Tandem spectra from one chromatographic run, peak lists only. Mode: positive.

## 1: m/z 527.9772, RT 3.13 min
89.053; 57.57
102.074; 10.67
124.078; 30.66
133.082; 69.34
144.074; 53.56
146.089; 14.44
155.095; 16.00
166.088; 35.55
168.102; 21.34
177.109; 100.00
188.105; 42.68
199.090; 9.78
199.115; 13.11
210.113; 27.10
211.128; 10.00
221.140; 24.22
254.147; 11.78
267.167; 10.89
277.162; 10.22
311.093; 10.22
331.158; 10.89
393.213; 12.45
525.205; 12.67
525.269; 22.22
525.301; 32.01
525.623; 10.89
525.946; 18.88
526.281; 48.88

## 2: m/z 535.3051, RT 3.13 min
87.037; 10.96
89.054; 82.28
102.062; 8.79
124.075; 33.13
133.083; 100.00
134.083; 6.88
144.076; 13.50
146.090; 25.73
155.096; 48.02
164.105; 6.12
166.090; 12.10
168.106; 12.87
177.111; 50.68
188.104; 18.09
199.125; 29.17
210.115; 6.62
221.136; 24.21
232.129; 11.98
243.150; 13.76
244.156; 8.28
259.166; 8.41
289.143; 7.14
309.193; 5.99
323.172; 7.51
373.186; 6.62
533.222; 7.51
533.286; 23.06
533.349; 13.12

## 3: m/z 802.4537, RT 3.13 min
89.052; 6.30
117.064; 9.39
125.059; 8.24
133.082; 6.18
136.079; 6.18
177.089; 6.69
177.111; 11.58
221.112; 7.21
221.137; 12.87
239.139; 8.37
263.136; 6.82
265.147; 9.27
273.151; 6.18
383.217; 6.43
407.200; 11.20
435.252; 10.42
437.283; 6.30
530.250; 7.34
545.150; 6.43
647.666; 6.30
671.743; 7.34
705.429; 6.56
761.850; 6.82
762.579; 6.82
799.453; 6.30
799.953; 10.68
800.487; 14.16
802.458; 100.00

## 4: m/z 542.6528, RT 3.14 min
80.048; 24.33
87.038; 20.85
89.056; 59.07
109.063; 19.30
133.080; 100.00
143.104; 24.72
144.072; 59.46
146.095; 24.33
155.098; 44.41
166.086; 50.21
177.109; 47.50
178.112; 24.33
179.114; 21.24
188.102; 65.26
193.159; 18.92
199.122; 28.57
203.117; 20.46
210.114; 18.53
221.139; 20.85
232.129; 39.77
233.078; 18.92
243.153; 20.08
265.172; 22.40
337.103; 66.03
539.316; 24.33
540.316; 42.09
540.633; 64.49
540.939; 26.25

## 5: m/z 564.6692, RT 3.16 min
80.048; 7.78
87.038; 21.75
89.054; 100.00
102.061; 30.62
124.077; 16.16
131.064; 8.99
133.084; 90.77
144.074; 8.26
146.091; 15.67
155.098; 26.61
166.089; 9.84
168.104; 16.89
177.110; 84.91
178.115; 11.06
199.126; 25.02
210.116; 11.42
221.136; 21.88
243.149; 11.30
249.101; 9.23
249.145; 9.48
335.185; 9.11
337.101; 56.01
337.149; 9.48
338.106; 25.02
339.101; 10.21
367.211; 9.11
562.302; 10.69
562.634; 7.78

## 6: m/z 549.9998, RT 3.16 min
80.052; 4.47
87.039; 4.66
89.055; 32.42
102.062; 8.48
124.076; 15.28
131.065; 6.15
133.083; 32.81
142.092; 7.18
146.091; 7.92
155.098; 28.52
166.088; 6.71
175.093; 4.19
177.109; 35.42
188.101; 7.27
199.128; 8.48
201.114; 4.75
221.143; 10.63
233.075; 12.21
254.142; 4.66
307.188; 4.57
321.128; 4.75
325.197; 4.94
337.104; 100.00
338.109; 28.32
345.155; 4.47
547.253; 6.90
547.288; 12.49
548.350; 5.59

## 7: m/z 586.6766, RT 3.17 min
89.052; 43.57
124.077; 48.54
127.034; 28.94
133.082; 100.00
144.071; 14.04
146.065; 12.86
146.091; 31.29
155.095; 27.19
166.086; 78.39
177.110; 88.63
188.101; 48.26
199.122; 25.16
210.115; 37.42
219.120; 19.60
221.137; 49.41
232.129; 28.94
254.143; 28.37
267.157; 12.28
272.822; 21.65
293.104; 12.58
295.164; 14.62
298.162; 15.21
302.171; 14.62
391.195; 14.91
583.371; 35.96
584.377; 19.01
584.652; 34.50
585.005; 14.62

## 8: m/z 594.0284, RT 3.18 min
89.054; 53.66
102.061; 11.30
124.061; 6.33
124.077; 20.79
131.068; 8.02
133.082; 100.00
144.080; 8.36
146.091; 23.17
155.096; 23.28
166.089; 15.26
167.067; 10.51
168.107; 10.96
177.110; 54.25
184.076; 6.67
188.102; 11.75
199.124; 16.72
212.133; 6.44
221.136; 41.92
232.127; 8.02
243.150; 18.42
245.138; 8.02
256.832; 7.34
281.125; 6.44
337.106; 9.94
417.150; 13.22
576.786; 6.44
591.316; 18.42
592.314; 7.91

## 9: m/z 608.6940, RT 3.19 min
80.050; 14.00
87.037; 15.19
89.054; 46.09
102.062; 36.72
124.077; 23.91
133.083; 89.01
144.073; 13.61
145.049; 9.51
146.089; 7.79
155.096; 32.62
166.084; 11.36
168.103; 19.95
177.110; 100.00
188.106; 11.76
199.121; 24.57
210.115; 14.40
221.135; 21.67
235.793; 8.19
243.151; 34.74
254.141; 9.11
265.146; 8.98
327.208; 11.10
337.107; 14.79
349.192; 8.59
365.190; 8.85
377.190; 8.33
605.186; 8.59
606.258; 10.44

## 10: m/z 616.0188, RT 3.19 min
89.055; 80.08
102.062; 35.16
124.077; 27.54
131.086; 25.37
133.084; 100.00
144.067; 21.74
155.097; 32.25
166.089; 65.23
167.096; 17.03
175.102; 15.58
177.110; 57.96
188.102; 45.65
210.113; 16.66
221.143; 36.23
232.133; 21.74
265.167; 16.66
283.176; 16.31
287.152; 18.48
298.172; 22.83
393.232; 15.58
439.247; 16.66
478.021; 17.03
523.284; 23.19
569.311; 18.84
613.323; 16.66
614.008; 17.03
614.357; 56.15
616.010; 76.07

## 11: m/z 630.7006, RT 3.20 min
80.048; 23.14
89.054; 65.50
124.078; 27.85
133.083; 95.72
144.073; 42.75
146.092; 49.41
155.097; 49.41
166.090; 36.87
177.110; 100.00
183.094; 21.57
188.102; 78.03
210.114; 32.16
221.136; 30.20
232.135; 27.05
243.142; 17.25
265.163; 23.93
296.181; 18.44
301.839; 26.66
309.176; 17.65
337.100; 22.36
351.215; 18.44
353.200; 18.44
623.696; 21.18
627.286; 25.50
628.305; 19.61
628.355; 28.62
628.681; 26.28
629.019; 34.50

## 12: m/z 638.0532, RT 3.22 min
80.050; 18.15
89.056; 55.52
102.063; 25.27
117.085; 15.78
124.076; 15.26
133.083; 100.00
155.099; 25.54
166.087; 17.10
168.106; 18.42
177.105; 42.63
178.110; 19.47
219.135; 13.95
221.116; 14.21
221.136; 31.32
243.148; 20.26
245.146; 15.00
254.140; 18.69
267.150; 15.00
277.167; 15.00
309.186; 25.00
321.170; 22.90
337.109; 21.31
351.213; 13.95
365.237; 12.63
635.207; 12.89
635.347; 18.15
635.385; 48.41
636.325; 23.16

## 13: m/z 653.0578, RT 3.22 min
89.054; 15.38
102.063; 4.63
111.068; 6.31
124.077; 10.41
133.081; 42.85
135.078; 3.22
146.092; 7.92
155.096; 6.25
161.109; 3.69
168.105; 4.03
175.091; 3.56
177.111; 19.27
199.120; 7.18
212.135; 6.11
221.136; 12.83
265.161; 11.08
283.164; 3.69
309.169; 3.83
335.174; 5.11
337.105; 100.00
337.160; 5.51
338.109; 13.29
351.173; 3.22
405.187; 3.36
650.018; 5.37
650.379; 7.65
651.329; 9.40
651.371; 18.20

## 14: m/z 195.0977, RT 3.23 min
119.079; 22.90
121.060; 11.88
133.034; 5.80
149.093; 7.24
163.111; 5.22
167.106; 6.09
173.972; 5.51
195.098; 100.00

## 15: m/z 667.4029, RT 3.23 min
80.048; 18.48
87.037; 28.05
89.056; 68.65
102.061; 32.01
124.077; 28.05
133.082; 100.00
146.090; 34.64
155.097; 68.99
168.107; 22.11
177.109; 91.41
178.108; 22.11
221.139; 41.26
243.153; 37.96
263.131; 22.78
265.166; 37.30
285.847; 27.05
309.192; 20.79
323.212; 25.07
337.103; 48.51
339.195; 18.15
349.192; 29.05
351.213; 62.70
365.131; 25.73
365.178; 24.10
367.249; 20.46
375.215; 16.17
549.348; 15.84
665.344; 50.15

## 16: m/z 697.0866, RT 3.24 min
87.039; 16.35
89.054; 63.04
101.056; 11.25
102.060; 11.25
107.042; 12.52
111.069; 13.16
124.080; 20.39
133.080; 100.00
134.086; 12.10
146.093; 18.69
155.098; 27.39
177.109; 59.86
188.104; 15.08
199.126; 13.38
199.152; 12.52
219.109; 14.01
221.137; 41.60
232.131; 14.01
243.148; 22.51
265.163; 19.32
335.182; 11.68
351.215; 29.71
352.217; 16.14
381.186; 13.81
441.265; 11.46
485.291; 11.46
501.231; 19.53
695.380; 22.51

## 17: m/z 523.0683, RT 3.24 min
80.048; 21.72
87.038; 18.76
89.032; 6.30
89.054; 54.69
102.063; 33.11
124.078; 75.05
133.082; 100.00
146.090; 18.09
155.096; 27.49
166.087; 8.85
168.104; 28.30
171.113; 7.24
175.091; 10.46
177.111; 53.22
188.102; 7.51
190.117; 8.45
199.123; 13.13
221.138; 20.78
222.142; 7.10
232.133; 9.92
265.164; 8.04
327.198; 8.98
365.152; 7.37
439.174; 7.10
489.292; 8.18
506.283; 6.70
520.296; 14.34
521.307; 59.52

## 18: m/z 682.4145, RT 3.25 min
89.056; 17.09
133.080; 17.74
146.092; 11.96
151.073; 20.73
166.085; 11.75
175.095; 17.94
177.111; 35.25
199.125; 14.75
211.132; 10.68
243.150; 13.89
276.156; 13.67
295.696; 10.89
307.143; 12.61
335.181; 13.46
337.102; 56.64
337.190; 14.75
351.215; 38.26
352.219; 10.89
365.137; 100.00
365.196; 25.44
366.142; 26.93
366.206; 14.32
367.147; 11.54
550.289; 10.47
565.348; 10.89
679.385; 16.24
680.042; 10.47
680.389; 13.04

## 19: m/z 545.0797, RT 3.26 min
80.049; 17.22
87.037; 5.99
89.055; 57.67
102.062; 48.34
111.068; 5.90
117.087; 12.66
124.076; 24.65
133.081; 100.00
134.086; 6.85
143.107; 5.99
144.073; 13.99
146.092; 24.17
155.096; 24.27
166.088; 9.61
168.103; 10.37
175.095; 8.28
177.109; 44.24
188.099; 7.90
199.123; 16.93
221.136; 15.80
233.075; 13.79
243.149; 11.51
265.158; 12.74
335.188; 25.88
337.105; 58.15
427.114; 5.52
471.350; 5.61
543.244; 7.61

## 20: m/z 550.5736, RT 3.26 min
80.050; 23.63
87.038; 13.57
89.054; 100.00
102.062; 28.05
124.076; 39.67
133.082; 92.04
144.074; 36.87
146.092; 19.40
164.099; 19.93
166.086; 31.40
168.105; 12.35
177.110; 88.72
188.101; 26.98
199.120; 13.76
210.105; 10.05
217.104; 10.05
221.135; 26.98
233.075; 18.69
239.120; 10.05
243.148; 10.76
249.148; 10.41
254.135; 12.88
265.164; 10.94
335.180; 14.47
337.104; 86.43
338.104; 10.41
339.187; 12.17
547.294; 33.33

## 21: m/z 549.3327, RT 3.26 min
80.049; 11.79
87.039; 5.00
89.054; 17.20
102.064; 20.56
124.079; 8.84
133.080; 24.40
143.101; 4.42
144.074; 17.93
146.089; 5.16
155.099; 9.91
166.087; 11.38
168.100; 4.42
177.111; 28.91
188.103; 14.50
199.121; 7.37
221.135; 14.42
222.138; 5.81
232.127; 10.81
233.077; 14.50
253.141; 4.50
254.143; 14.09
267.155; 7.21
335.173; 4.50
336.184; 7.86
337.103; 100.00
338.112; 16.05
349.182; 4.83
547.255; 9.66

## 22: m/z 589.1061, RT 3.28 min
80.049; 18.97
87.038; 7.75
89.055; 68.31
102.062; 32.25
111.070; 7.04
117.089; 6.13
124.078; 47.56
131.068; 7.70
133.082; 100.00
144.075; 14.17
146.091; 33.28
155.097; 45.97
166.088; 18.54
168.105; 25.78
175.092; 7.42
177.109; 89.31
178.114; 7.61
188.101; 17.07
190.118; 17.54
199.123; 21.92
210.116; 9.42
221.137; 40.14
243.151; 19.87
254.141; 5.61
265.159; 11.08
365.134; 8.04
587.327; 7.99
587.574; 8.18

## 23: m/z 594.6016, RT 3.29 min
87.038; 18.13
89.055; 100.00
102.061; 39.77
124.078; 28.03
133.082; 81.74
134.085; 9.39
144.074; 24.90
146.092; 34.16
155.093; 10.04
166.089; 24.38
168.103; 25.17
177.112; 57.91
188.101; 19.56
191.068; 9.39
210.115; 25.56
221.135; 33.11
232.130; 30.52
243.147; 12.51
267.154; 10.17
283.172; 9.00
309.176; 11.74
337.106; 19.17
365.136; 32.20
366.144; 11.21
393.205; 12.26
591.322; 10.56
591.353; 13.04
592.318; 16.55

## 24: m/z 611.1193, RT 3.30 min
80.048; 9.20
87.039; 19.19
89.054; 88.96
102.062; 33.91
117.087; 9.78
124.077; 42.92
133.082; 100.00
137.035; 7.27
144.078; 11.72
146.091; 41.87
153.050; 10.95
155.096; 37.50
166.087; 12.30
168.106; 23.65
175.093; 11.92
177.110; 90.77
178.115; 14.15
188.103; 14.64
190.118; 15.89
199.123; 36.13
221.135; 25.20
232.128; 13.76
243.150; 20.94
309.195; 9.50
608.309; 8.62
608.346; 9.69
609.325; 27.42
609.382; 9.59

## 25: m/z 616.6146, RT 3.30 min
80.049; 14.75
89.055; 95.46
102.062; 16.05
117.087; 24.73
124.079; 20.83
133.084; 100.00
144.075; 48.36
146.091; 42.09
155.098; 41.65
166.087; 61.18
168.107; 18.01
175.098; 21.69
177.111; 58.98
188.097; 16.05
199.124; 55.52
210.113; 46.85
219.112; 16.27
221.138; 49.46
232.131; 33.40
249.124; 14.97
265.164; 17.14
269.933; 18.65
276.157; 14.97
309.170; 14.75
540.006; 25.81
569.318; 14.97
613.345; 21.91
615.099; 16.49

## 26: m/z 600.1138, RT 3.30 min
80.048; 26.03
89.054; 64.99
102.064; 30.44
124.076; 48.29
133.083; 100.00
134.087; 9.00
146.093; 47.95
153.085; 9.17
155.096; 34.69
166.090; 14.07
168.105; 25.05
177.110; 80.03
185.111; 9.66
188.102; 10.31
190.117; 9.33
199.127; 15.22
210.113; 10.97
221.137; 49.27
241.806; 9.49
265.165; 9.99
277.189; 8.51
371.153; 9.00
393.210; 11.29
459.280; 9.82
597.358; 56.30
598.320; 13.75
598.366; 15.05
598.591; 24.39

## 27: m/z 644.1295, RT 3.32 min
80.049; 16.10
87.040; 15.15
89.054; 68.65
102.062; 28.30
124.077; 24.11
133.082; 100.00
134.087; 10.10
144.075; 10.18
146.091; 24.45
155.096; 44.48
166.088; 17.32
168.102; 17.32
175.094; 19.75
177.110; 91.02
181.047; 49.95
188.103; 21.85
190.118; 9.40
199.123; 40.48
210.118; 8.97
219.124; 9.14
221.137; 40.55
232.131; 14.88
243.150; 26.03
265.142; 9.92
265.165; 19.15
298.173; 11.40
343.098; 8.70
642.354; 15.32

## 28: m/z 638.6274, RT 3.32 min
89.055; 100.00
102.062; 24.43
124.076; 20.00
133.083; 71.97
144.072; 17.05
146.090; 15.58
155.098; 18.69
166.086; 26.07
168.104; 26.73
177.110; 71.48
181.043; 10.00
188.100; 22.95
199.126; 24.58
210.112; 20.00
219.125; 11.64
220.124; 10.00
221.140; 24.58
232.128; 11.47
254.148; 13.11
265.161; 16.06
276.156; 10.99
279.823; 10.16
307.154; 10.00
331.175; 18.36
525.284; 10.33
635.389; 17.87
636.341; 14.59
636.382; 15.25

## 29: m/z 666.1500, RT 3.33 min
80.049; 11.07
87.039; 12.26
89.054; 78.76
102.062; 24.79
117.086; 10.36
124.077; 32.50
133.083; 100.00
144.076; 8.19
146.091; 26.88
155.097; 50.20
164.102; 7.78
166.088; 11.13
168.106; 18.48
177.110; 89.50
188.102; 14.64
190.117; 12.26
199.123; 32.50
210.113; 17.37
221.138; 51.17
243.150; 23.11
254.138; 10.64
265.140; 9.88
265.165; 19.75
309.187; 8.26
663.289; 7.28
663.369; 7.07
664.354; 10.50
664.621; 11.21

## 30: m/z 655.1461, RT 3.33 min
80.049; 18.14
89.054; 69.43
102.063; 15.66
107.067; 14.11
117.089; 10.08
124.077; 32.40
131.066; 9.15
133.083; 75.34
144.075; 15.66
146.092; 17.98
155.097; 37.21
166.090; 14.11
175.089; 8.99
177.110; 100.00
188.105; 13.49
190.118; 38.92
199.124; 27.44
210.118; 11.79
212.132; 12.40
221.136; 46.83
261.110; 12.09
337.102; 44.65
338.110; 10.70
431.234; 9.30
652.364; 17.36
653.306; 13.65
653.384; 26.51
653.619; 22.95

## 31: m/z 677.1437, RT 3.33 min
80.050; 10.19
87.039; 13.59
89.054; 95.85
102.062; 14.32
124.079; 37.62
131.064; 10.80
133.081; 100.00
144.074; 13.95
146.089; 35.79
155.096; 29.49
161.113; 11.16
166.087; 25.85
168.104; 15.89
175.090; 20.26
177.111; 94.43
188.106; 8.62
199.096; 10.80
199.121; 23.91
210.113; 15.89
221.137; 36.77
232.128; 18.20
243.149; 14.07
254.139; 8.13
265.161; 16.87
279.837; 10.31
337.102; 26.95
365.139; 23.79
375.203; 9.47

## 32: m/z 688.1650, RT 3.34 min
87.039; 14.53
89.054; 67.72
90.059; 9.82
102.063; 23.19
117.087; 10.86
124.077; 46.19
131.067; 22.16
133.083; 100.00
144.074; 14.94
146.091; 44.82
155.096; 30.93
161.113; 9.51
166.091; 14.21
168.104; 29.79
175.092; 26.12
177.110; 96.53
188.102; 22.89
199.124; 54.64
210.112; 20.69
221.136; 52.15
232.123; 9.82
243.148; 30.20
265.164; 18.18
276.157; 10.86
353.193; 8.67
457.181; 14.11
686.377; 13.59
686.647; 13.59

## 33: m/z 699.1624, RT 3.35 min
87.037; 10.49
89.054; 48.12
102.061; 32.79
117.085; 7.66
124.075; 15.86
133.082; 84.96
144.075; 29.83
146.091; 35.21
155.096; 20.70
166.092; 14.25
168.103; 10.08
177.110; 100.00
178.114; 12.50
190.117; 7.66
199.123; 13.57
221.136; 46.51
232.127; 11.02
243.151; 30.79
265.166; 19.63
283.177; 9.00
284.195; 7.12
309.186; 8.33
313.161; 7.12
551.814; 7.53
569.314; 10.08
696.387; 8.47
697.376; 15.86
697.416; 7.79

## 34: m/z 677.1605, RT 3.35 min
87.038; 19.95
89.055; 96.73
117.086; 22.62
124.076; 61.04
131.067; 22.33
133.082; 100.00
146.091; 26.49
155.098; 22.62
168.104; 21.73
175.088; 16.97
177.109; 61.33
178.109; 15.17
188.108; 17.55
190.119; 19.64
199.124; 47.92
212.135; 21.73
221.137; 62.79
243.151; 25.29
257.145; 18.15
265.165; 21.73
309.167; 32.74
337.110; 64.60
351.210; 20.84
365.136; 75.88
366.138; 21.13
367.210; 24.40
675.370; 46.14
675.635; 21.73

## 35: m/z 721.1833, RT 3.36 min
87.039; 18.30
89.055; 70.65
95.047; 17.03
102.068; 20.51
117.088; 51.12
124.077; 26.49
133.082; 90.53
144.077; 16.72
146.088; 40.70
155.093; 33.76
166.089; 56.15
168.107; 25.88
177.111; 100.00
199.124; 35.64
210.114; 17.35
221.135; 80.76
252.166; 15.77
254.141; 17.35
277.807; 18.30
285.845; 15.77
313.180; 15.45
353.200; 14.83
361.214; 17.66
600.201; 16.09
614.387; 16.09
718.413; 15.45
719.431; 15.14
719.648; 25.56

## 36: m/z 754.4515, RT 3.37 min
87.040; 21.45
89.055; 71.78
102.063; 59.13
124.077; 59.57
131.066; 16.25
133.082; 100.00
144.073; 22.57
155.095; 28.66
166.088; 22.35
177.109; 70.21
188.099; 36.35
190.118; 14.67
199.126; 82.37
210.119; 16.93
221.133; 39.28
243.151; 34.55
254.138; 24.83
265.162; 21.90
309.194; 14.00
351.210; 14.00
353.219; 14.44
427.232; 44.02
471.280; 13.55
485.294; 14.89
751.436; 20.54
751.955; 24.83
752.446; 16.93
752.932; 34.08

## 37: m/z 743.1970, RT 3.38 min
89.054; 30.88
102.060; 23.78
117.088; 17.41
124.077; 16.66
131.080; 16.17
133.082; 100.00
144.073; 26.22
146.091; 32.10
155.099; 37.50
159.093; 12.01
161.116; 12.01
166.088; 32.35
167.092; 12.50
168.104; 16.42
177.109; 69.87
188.098; 15.20
190.118; 20.84
199.120; 22.55
210.116; 19.85
212.135; 13.48
221.138; 22.79
265.157; 17.90
295.101; 12.01
321.697; 14.95
633.363; 15.93
662.584; 12.50
741.429; 20.84
741.674; 24.76

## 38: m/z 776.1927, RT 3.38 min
80.048; 10.57
87.037; 12.73
89.054; 50.54
102.062; 12.60
117.086; 21.14
124.076; 35.50
133.083; 99.61
144.075; 18.02
146.092; 39.58
155.098; 15.17
166.088; 17.48
168.101; 15.99
177.109; 100.00
190.118; 12.73
199.123; 20.32
212.132; 14.64
221.139; 34.01
243.148; 24.66
254.139; 21.01
265.164; 35.38
391.235; 9.35
437.235; 10.84
441.258; 13.01
443.195; 76.17
444.201; 9.89
772.428; 15.86
774.687; 9.75
776.194; 67.19

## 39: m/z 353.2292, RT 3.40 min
105.031; 2.51
109.066; 2.21
119.061; 2.80
121.098; 2.21
155.104; 3.24
163.111; 3.61
165.092; 3.54
177.068; 1.92
179.067; 2.66
181.117; 2.21
191.107; 2.06
200.101; 2.06
204.137; 2.21
209.123; 6.49
219.134; 2.14
232.131; 1.99
233.114; 2.66
234.123; 2.14
242.112; 2.06
251.890; 2.21
290.129; 2.43
297.186; 2.29
301.071; 2.51
350.190; 2.88
351.144; 4.35
351.177; 10.25
351.211; 20.35
353.230; 100.00

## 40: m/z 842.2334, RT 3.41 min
89.056; 31.22
102.063; 10.63
117.086; 9.47
124.077; 26.58
133.081; 83.88
155.097; 16.27
169.080; 10.63
175.092; 9.97
177.111; 75.40
188.104; 14.12
190.117; 10.63
199.123; 16.77
219.118; 17.44
221.137; 56.65
243.153; 13.95
265.157; 19.27
287.169; 10.13
353.209; 14.28
435.230; 11.96
497.267; 10.96
511.258; 11.13
630.705; 9.63
789.448; 11.13
839.506; 10.13
840.009; 16.94
840.495; 15.11
840.729; 18.10
842.228; 100.00

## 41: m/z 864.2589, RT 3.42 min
80.052; 23.50
87.037; 29.53
89.054; 79.88
117.088; 15.44
124.076; 31.55
131.064; 12.53
133.082; 100.00
144.074; 16.78
155.098; 12.98
175.089; 13.88
177.110; 79.69
178.112; 15.66
179.100; 13.20
181.048; 12.76
190.118; 19.25
211.133; 19.47
221.137; 30.20
243.149; 17.67
247.131; 14.99
254.144; 17.00
403.247; 12.09
489.280; 12.09
529.329; 12.98
641.219; 22.83
783.557; 12.30
861.488; 14.77
862.257; 19.92
862.744; 23.72

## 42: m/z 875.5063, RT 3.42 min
89.054; 59.02
102.063; 17.69
113.055; 14.45
117.089; 13.77
124.076; 29.07
133.081; 80.07
134.087; 13.43
144.074; 16.50
146.091; 10.03
155.093; 17.34
166.088; 11.05
175.092; 15.82
177.111; 51.18
178.111; 10.55
199.128; 10.03
210.119; 13.10
221.137; 35.02
232.128; 19.73
243.150; 16.67
254.145; 14.28
265.157; 22.44
289.174; 9.87
330.199; 11.73
353.198; 14.80
375.205; 10.03
485.297; 13.43
873.747; 20.07
875.500; 100.00

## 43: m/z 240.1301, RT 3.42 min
105.029; 25.05
117.087; 10.82
163.073; 100.00
164.076; 7.08

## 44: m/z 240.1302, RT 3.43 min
105.029; 22.02
117.086; 13.70
163.073; 100.00
164.076; 9.44

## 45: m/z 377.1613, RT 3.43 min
197.010; 3.88
197.080; 4.61
206.087; 6.35
258.100; 100.00
259.102; 5.04
295.086; 4.14

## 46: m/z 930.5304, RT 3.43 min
87.040; 7.23
89.055; 10.97
131.069; 5.57
133.081; 31.25
146.090; 9.22
155.096; 6.35
177.111; 21.50
188.100; 10.88
190.120; 5.92
199.120; 7.66
210.114; 5.40
212.128; 5.14
221.140; 12.54
243.149; 14.18
265.159; 7.48
283.174; 5.05
309.193; 6.62
323.200; 4.70
517.299; 4.79
801.292; 5.14
902.521; 5.05
908.045; 5.66
925.487; 5.31
927.815; 7.40
928.044; 10.62
928.531; 5.40
928.816; 10.18
930.529; 100.00

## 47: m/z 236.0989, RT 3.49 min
79.052; 5.88
83.081; 19.04
105.030; 39.21
121.091; 5.88
125.092; 15.69
126.096; 12.32
133.094; 8.12
140.067; 7.00
147.116; 12.89
155.062; 8.40
161.093; 6.16
161.122; 5.60
163.072; 100.00
164.079; 7.28
169.059; 8.69
175.106; 7.00
179.054; 6.72
179.095; 7.56
189.041; 7.56
190.158; 8.69
191.120; 5.60
208.109; 8.12
219.174; 8.12
226.106; 6.72
227.060; 7.00
229.072; 7.28
233.977; 8.69
236.098; 30.25

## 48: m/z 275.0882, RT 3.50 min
83.078; 15.33
92.037; 5.22
107.048; 7.98
120.040; 29.44
121.102; 7.98
138.057; 39.26
157.088; 5.52
165.130; 6.44
171.077; 5.22
172.100; 9.20
188.116; 7.06
192.081; 6.13
194.048; 8.59
203.098; 7.36
207.093; 7.36
215.092; 6.75
217.108; 7.36
230.114; 6.13
237.067; 6.75
238.155; 5.52
243.091; 6.44
248.155; 8.89
249.050; 7.98
249.141; 10.43
257.040; 5.83
261.977; 8.89
273.144; 8.28
275.088; 100.00

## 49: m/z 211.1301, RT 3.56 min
81.029; 6.77
99.076; 3.90
100.986; 4.93
102.965; 5.34
105.029; 31.42
106.031; 4.31
111.079; 4.72
121.090; 4.31
123.078; 5.13
125.987; 4.72
127.067; 4.72
131.082; 4.52
133.047; 5.13
135.115; 4.93
135.146; 4.72
138.124; 4.31
147.110; 7.80
149.057; 100.00
150.063; 7.18
154.054; 5.95
170.939; 5.13
175.146; 9.65
182.092; 4.93
193.102; 8.83
193.123; 26.68
201.103; 6.98
209.061; 6.16
211.130; 52.98

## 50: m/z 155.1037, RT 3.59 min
81.027; 8.53
87.075; 3.88
93.058; 3.30
95.046; 7.95
95.064; 5.81
95.082; 11.05
99.035; 12.40
109.060; 4.65
109.097; 100.00
110.078; 3.10
111.077; 5.04
113.053; 4.26
113.959; 4.26
127.102; 5.43
131.941; 4.85
137.096; 31.79
145.923; 3.88
155.107; 14.54

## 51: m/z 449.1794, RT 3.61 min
125.093; 2.35
133.062; 9.85
133.099; 2.06
171.098; 2.46
188.104; 2.35
212.083; 2.23
217.157; 2.18
224.072; 2.06
227.133; 3.78
231.121; 2.46
241.142; 10.88
245.137; 3.15
247.131; 2.23
249.114; 2.46
249.152; 3.38
259.154; 3.72
265.171; 2.52
271.201; 2.69
291.157; 5.84
333.096; 3.44
351.212; 2.75
411.229; 5.33
429.247; 10.19
430.264; 2.46
435.266; 2.29
447.238; 23.54
447.268; 17.19
449.180; 100.00

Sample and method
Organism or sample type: Homo sapiens
Instrument: maXis
Material: skin
Clinical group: healthy
Study: DrugMetabolism
Tags: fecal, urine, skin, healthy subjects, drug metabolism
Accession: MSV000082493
